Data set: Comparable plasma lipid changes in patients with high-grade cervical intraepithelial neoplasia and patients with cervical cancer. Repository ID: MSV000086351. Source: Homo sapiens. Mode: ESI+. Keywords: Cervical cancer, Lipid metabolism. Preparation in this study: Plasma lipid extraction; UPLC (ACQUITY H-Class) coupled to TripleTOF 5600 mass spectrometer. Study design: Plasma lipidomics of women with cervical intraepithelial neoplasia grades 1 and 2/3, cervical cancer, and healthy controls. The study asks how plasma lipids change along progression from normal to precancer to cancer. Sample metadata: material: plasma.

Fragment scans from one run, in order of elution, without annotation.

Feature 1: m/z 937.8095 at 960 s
1. 937.563(107)
2. 937.620(107)
3. 937.667(107)
4. 937.706(166)
5. 937.723(112)
6. 937.771(332)
7. 937.784(1000)
8. 937.797(834)
9. 937.823(786)
10. 937.832(781)
11. 937.845(492)
12. 937.853(497)
13. 937.866(278)
14. 937.879(380)
15. 937.918(107)
16. 938.074(53)
17. 938.186(53)

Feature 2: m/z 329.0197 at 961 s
1. 98.984(437)
2. 174.990(1000)
3. 176.981(577)
4. 176.986(577)
5. 176.996(577)
6. 250.997(577)
7. 252.991(859)
8. 253.000(1000)

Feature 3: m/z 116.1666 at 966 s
1. 72.084(45)
2. 74.098(1000)

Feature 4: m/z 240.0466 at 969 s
1. 127.086(1000)
2. 127.091(672)
3. 134.091(328)
4. 157.129(328)
5. 180.020(672)
6. 180.028(836)
7. 180.032(836)
8. 180.987(328)
9. 198.088(328)

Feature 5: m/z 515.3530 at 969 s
1. 143.011(436)
2. 329.207(577)
3. 329.215(718)
4. 457.284(577)
5. 457.293(859)
6. 457.305(1000)
7. 457.311(1000)
8. 457.317(718)
9. 515.352(577)

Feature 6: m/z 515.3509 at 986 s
1. 329.215(446)
2. 457.281(337)
3. 457.290(663)
4. 457.302(1000)
5. 457.323(554)
6. 515.352(772)
7. 515.358(772)

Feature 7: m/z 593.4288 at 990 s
1. 593.150(196)
2. 593.194(196)
3. 593.239(147)
4. 593.284(147)
5. 593.318(196)
6. 593.359(147)
7. 593.418(196)
8. 593.432(549)
9. 593.439(1000)
10. 593.449(549)
11. 593.459(451)
12. 593.497(304)
13. 593.518(255)
14. 593.549(255)
15. 593.886(147)
16. 593.924(196)

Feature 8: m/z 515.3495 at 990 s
1. 329.215(356)
2. 457.293(816)
3. 457.299(885)
4. 457.308(1000)
5. 457.317(644)
6. 515.352(885)

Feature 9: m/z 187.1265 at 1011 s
1. 104.989(175)
2. 104.992(175)
3. 104.998(175)
4. 105.024(132)
5. 127.952(217)
6. 145.096(175)
7. 169.960(302)
8. 169.964(1000)
9. 187.124(1000)
10. 187.127(958)

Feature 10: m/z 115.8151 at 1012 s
1. 72.082(49)
2. 74.098(1000)

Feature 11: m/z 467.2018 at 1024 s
1. 409.241(328)
2. 467.201(1000)

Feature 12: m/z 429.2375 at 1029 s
1. 59.064(150)
2. 429.242(1000)

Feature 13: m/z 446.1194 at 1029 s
1. 59.064(756)
2. 405.222(488)
3. 446.123(1000)

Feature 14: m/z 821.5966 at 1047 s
1. 821.327(109)
2. 821.444(217)
3. 821.554(283)
4. 821.570(663)
5. 821.578(554)
6. 821.590(837)
7. 821.598(1000)
8. 821.610(500)
9. 821.622(391)
10. 821.639(217)
11. 821.659(217)
12. 821.720(446)
13. 821.744(446)
14. 821.752(337)
15. 821.768(283)
16. 821.845(163)
17. 821.902(163)

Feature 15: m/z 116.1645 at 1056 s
1. 72.085(56)
2. 74.099(1000)

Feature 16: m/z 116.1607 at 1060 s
1. 72.081(44)
2. 74.098(1000)

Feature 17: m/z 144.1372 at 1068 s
1. 59.063(138)
2. 60.049(138)
3. 102.091(182)
4. 102.106(89)
5. 144.135(680)
6. 144.138(1000)

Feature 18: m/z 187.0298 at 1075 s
1. 104.991(459)
2. 104.994(617)
3. 105.028(1000)
4. 105.031(617)
5. 145.098(384)
6. 169.968(617)
7. 187.031(617)

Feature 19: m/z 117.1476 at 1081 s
1. 54.988(14)
2. 59.062(44)
3. 59.067(72)
4. 59.074(14)
5. 74.098(44)
6. 75.101(44)
7. 117.144(663)
8. 117.147(1000)

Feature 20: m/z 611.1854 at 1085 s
1. 101.070(39)
2. 297.274(39)
3. 355.070(121)
4. 356.072(78)
5. 372.115(39)
6. 378.363(39)
7. 410.803(39)
8. 424.841(39)
9. 424.876(39)
10. 425.835(39)
11. 432.838(39)
12. 486.888(39)
13. 611.180(557)
14. 611.187(1000)

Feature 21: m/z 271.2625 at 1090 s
1. 55.063(39)
2. 59.066(78)
3. 254.168(78)
4. 254.217(39)
5. 271.263(1000)

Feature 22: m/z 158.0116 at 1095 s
1. 60.049(54)
2. 98.974(1000)
3. 98.979(446)
4. 158.012(832)

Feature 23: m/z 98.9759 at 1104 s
1. 54.990(208)
2. 54.996(78)
3. 55.000(51)
4. 58.067(129)
5. 72.044(51)
6. 80.974(51)
7. 82.070(53)
8. 96.994(53)
9. 98.973(620)
10. 98.976(1000)

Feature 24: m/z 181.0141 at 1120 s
1. 98.972(222)
2. 98.976(615)
3. 139.996(171)
4. 140.002(1000)
5. 140.007(393)
6. 181.011(222)

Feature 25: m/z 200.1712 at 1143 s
1. 98.973(789)
2. 98.978(1000)
3. 139.999(789)
4. 140.004(626)
5. 158.993(577)
6. 158.999(455)
7. 159.004(252)
8. 159.031(374)
9. 159.034(415)

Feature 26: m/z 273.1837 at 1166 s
1. 59.058(1000)
2. 59.062(1000)
3. 155.985(1000)
4. 182.163(1000)
5. 187.147(1000)
6. 189.075(1000)
7. 211.197(1000)
8. 215.139(1000)
9. 216.208(1000)
10. 219.137(1000)
11. 228.985(1000)
12. 231.126(1000)

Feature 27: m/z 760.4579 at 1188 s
1. 698.808(162)
2. 760.456(892)
3. 760.468(1000)
